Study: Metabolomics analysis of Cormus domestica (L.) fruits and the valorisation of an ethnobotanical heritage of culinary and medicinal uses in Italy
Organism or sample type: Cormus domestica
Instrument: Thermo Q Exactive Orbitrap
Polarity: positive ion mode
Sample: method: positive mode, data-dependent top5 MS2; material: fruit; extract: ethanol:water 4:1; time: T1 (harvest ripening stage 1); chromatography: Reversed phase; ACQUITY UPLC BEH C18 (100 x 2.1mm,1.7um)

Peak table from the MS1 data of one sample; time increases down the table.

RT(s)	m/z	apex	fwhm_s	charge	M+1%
304	243.072	7.9e5	11	-	-
304	274.201	7.8e5	5	-	-
304	247.130	5.6e5	5	-	-
305	327.141	1.4e6	11	-	-
305	435.128	1.1e6	5	-	-
306	455.131	2.2e6	3	-	-
306	237.110	2.1e6	4	-	-
306	438.085	1.9e6	3	-	-
306	213.073	1.6e6	3	-	-
306	501.128	1.2e6	3	-	-
306	225.110	1.1e6	13	-	-
306	369.152	5.0e5	5	-	-
307	134.996	4.8e6	7	-	-
307	264.144	3.6e6	11	-	-
307	115.039	1.8e6	5	-	-
307	299.183	1.1e6	3	-	-
307	593.220	9.6e5	3	-	-
307	153.055	9.5e5	48	-	-
307	303.039	8.0e5	11	-	-
307	213.112	5.3e5	9	-	-
308	341.157	4.0e6	7	1	19
308	196.003	2.6e6	200	-	-
308	357.152	1.3e6	9	-	-
308	213.146	1.3e6	4	-	-
308	295.115	1.2e6	9	-	-
308	336.202	8.0e5	4	-	-
308	323.112	5.4e5	5	-	-
308	575.210	4.7e6	4	1	32
308	283.152	4.5e6	4	1	13
308	278.211	4.1e6	3	-	-
308	279.120	3.1e6	5	-	-
308	570.255	2.1e6	3	-	-
308	355.173	1.3e6	6	-	-
309	379.100	3.4e6	3	-	-
309	374.144	2.4e6	3	-	-
309	405.173	1.8e6	3	-	-
309	253.141	1.3e6	7	-	-
309	231.050	8.4e5	4	-	-
309	400.218	7.1e5	3	-	-
310	481.262	4.2e6	2	-	-
310	218.139	2.6e6	4	-	-
310	197.117	2.1e6	5	-	-
310	279.170	2.0e6	3	-	-
310	239.089	1.9e6	5	-	-
310	201.112	1.3e6	4	-	-
310	215.128	1.3e6	4	-	-
310	266.160	1.3e6	4	-	-
310	246.170	8.2e5	5	-	-
310	387.199	6.6e5	11	-	-
310	257.172	5.0e5	3	-	-
311	294.191	3.5e6	4	-	-
311	495.241	1.2e6	3	-	-
311	143.034	1.2e6	4	-	-
311	287.089	9.3e5	3	-	-
311	457.110	9.2e5	5	-	-
311	299.147	7.0e5	11	-	-
311	179.104	5.1e5	4	-	-
311	351.141	5.0e5	27	-	-
311	261.110	5.0e5	3	-	-
312	169.086	2.9e6	9	1	11
312	309.131	2.5e6	6	1	16
312	297.131	1.9e6	5	-	-
312	517.225	1.7e6	4	-	-
312	389.217	8.9e5	3	-	-
313	167.107	5.7e6	4	-	-
313	227.128	3.1e6	5	1	14
313	364.197	2.6e6	4	-	-
313	579.171	2.3e6	3	-	-
313	411.199	1.2e6	6	-	-
313	209.154	1.1e6	5	-	-
313	601.153	9.2e5	3	-	-
313	283.094	7.1e5	8	-	-
313	255.157	6.1e5	6	-	-
314	121.101	2.0e6	4	-	-
314	115.039	1.3e6	3	-	-
314	202.144	1.1e6	4	-	-
314	406.231	8.2e5	3	-	-
314	438.257	7.2e5	3	-	-
314	244.154	6.5e5	8	-	-
314	272.186	5.3e5	6	-	-
315	177.055	2.4e6	4	-	-
315	357.152	1.7e6	4	-	-
315	209.081	1.3e6	3	-	-
315	333.058	9.8e5	2	-	-
316	461.199	4.2e6	4	1	23
316	213.109	3.9e6	4	-	-
316	127.112	3.6e6	3	-	-
316	290.196	2.9e6	6	-	-
316	279.170	2.4e6	5	1	26
316	262.165	1.7e6	7	-	-
316	324.202	1.4e6	3	-	-
316	307.175	1.2e6	3	-	-
316	345.131	8.4e5	4	-	-
316	439.217	7.3e5	4	-	-
316	83.085	6.6e5	4	-	-
316	145.122	6.5e5	3	-	-
316	505.204	4.9e5	5	-	-
316	285.131	4.9e6	4	1	12
316	345.152	2.0e6	5	1	19
316	127.075	1.4e6	9	-	-
316	299.183	7.2e5	7	-	-
316	182.190	5.5e5	6	-	-
317	207.138	2.6e6	3	-	-
317	253.105	2.5e6	4	-	-
317	495.184	1.9e6	3	-	-
317	473.202	1.8e6	3	-	-
317	265.141	9.5e5	7	-	-
317	172.133	8.7e5	15	-	-
317	337.126	7.4e5	9	-	-
317	194.115	5.9e5	11	-	-
318	181.083	2.3e6	6	-	-
318	197.117	2.3e6	4	-	-
318	281.100	1.0e6	5	-	-
318	491.320	1.0e6	4	-	-
318	523.347	9.8e5	4	-	-
318	469.338	6.6e5	4	-	-
318	247.071	6.3e5	3	-	-
318	159.101	5.4e5	11	-	-
319	279.157	8.0e5	6	-	-
319	256.154	6.2e5	7	-	-
320	265.105	2.3e6	4	-	-
320	261.110	1.4e6	7	-	-
320	331.136	7.6e5	4	-	-
320	284.186	5.6e5	5	-	-
320	131.034	5.5e5	3	-	-
320	331.154	5.4e5	5	-	-
320	155.143	5.3e5	6	-	-
321	348.773	2.7e6	3	-	-
321	213.146	2.0e6	6	1	12
321	149.060	1.7e6	3	-	-
321	359.764	1.1e6	2	-	-
321	269.100	8.8e5	3	-	-
321	545.199	6.7e5	5	-	-
321	173.154	6.2e5	5	-	-
322	525.288	3.4e6	2	-	-
322	369.152	2.5e6	4	1	18
322	498.401	1.9e6	3	-	-
322	470.370	1.5e6	3	-	-
322	215.128	1.2e6	6	-	-
322	246.149	9.9e5	3	-	-
322	491.299	9.3e5	3	-	-
322	227.175	6.8e5	3	-	-
323	219.102	2.4e6	4	-	-
323	232.154	2.1e6	4	-	-
323	260.186	1.8e6	5	-	-
323	115.039	1.4e6	9	-	-
323	181.122	1.3e6	12	-	-
323	157.086	9.0e5	6	-	-
324	503.210	2.5e6	4	-	-
324	197.078	2.0e6	10	-	-
324	357.152	1.7e6	3	-	-
324	195.062	1.4e6	5	-	-
324	287.147	1.3e6	6	-	-
324	337.162	1.2e6	5	-	-
324	171.102	1.1e6	11	-	-
324	305.136	7.3e5	9	-	-
325	285.131	3.3e6	4	-	-
325	311.147	2.6e6	4	1	15
325	221.115	2.1e6	7	1	11
325	211.094	1.9e6	7	-	-
325	343.136	1.6e6	4	-	-
325	417.173	9.6e5	3	-	-
325	199.133	5.3e5	16	-	-
325	373.183	5.1e5	3	-	-
325	153.034	1.2e6	218	-	-
325	461.144	9.4e5	3	-	-
325	449.178	7.7e5	3	-	-
326	134.996	5.4e6	20	-	-
326	292.723	3.6e6	3	-	-
326	584.438	2.3e6	3	-	-
326	297.131	1.1e6	6	-	-
326	336.202	6.7e5	4	-	-
326	277.105	4.9e5	6	-	-
327	281.100	2.2e6	5	-	-
327	401.157	1.2e6	2	-	-
327	324.202	7.3e5	5	-	-
327	276.144	5.9e5	3	-	-
328	453.173	4.7e6	3	-	-
328	371.168	3.9e6	4	-	-
328	246.170	2.9e6	5	1	14
328	274.201	2.4e6	5	-	-
328	229.143	2.4e6	5	-	-
328	448.218	2.1e6	2	-	-
328	257.172	1.4e6	3	-	-
328	193.122	1.2e6	6	-	-
328	211.133	1.2e6	8	-	-
328	352.233	8.4e5	4	-	-
328	345.131	7.9e5	4	-	-
328	267.099	7.2e5	4	-	-
329	369.152	1.8e6	4	-	-
329	411.199	9.9e5	13	-	-
329	209.154	8.5e5	4	-	-
329	359.168	5.6e5	6	-	-
329	171.138	5.6e5	6	-	-
330	268.042	1.6e6	4	-	-
330	115.039	1.4e6	11	-	-
330	339.141	1.4e6	6	-	-
330	301.034	1.2e6	3	-	-
330	272.542	1.0e6	3	-	-
330	140.068	9.6e5	30	-	-
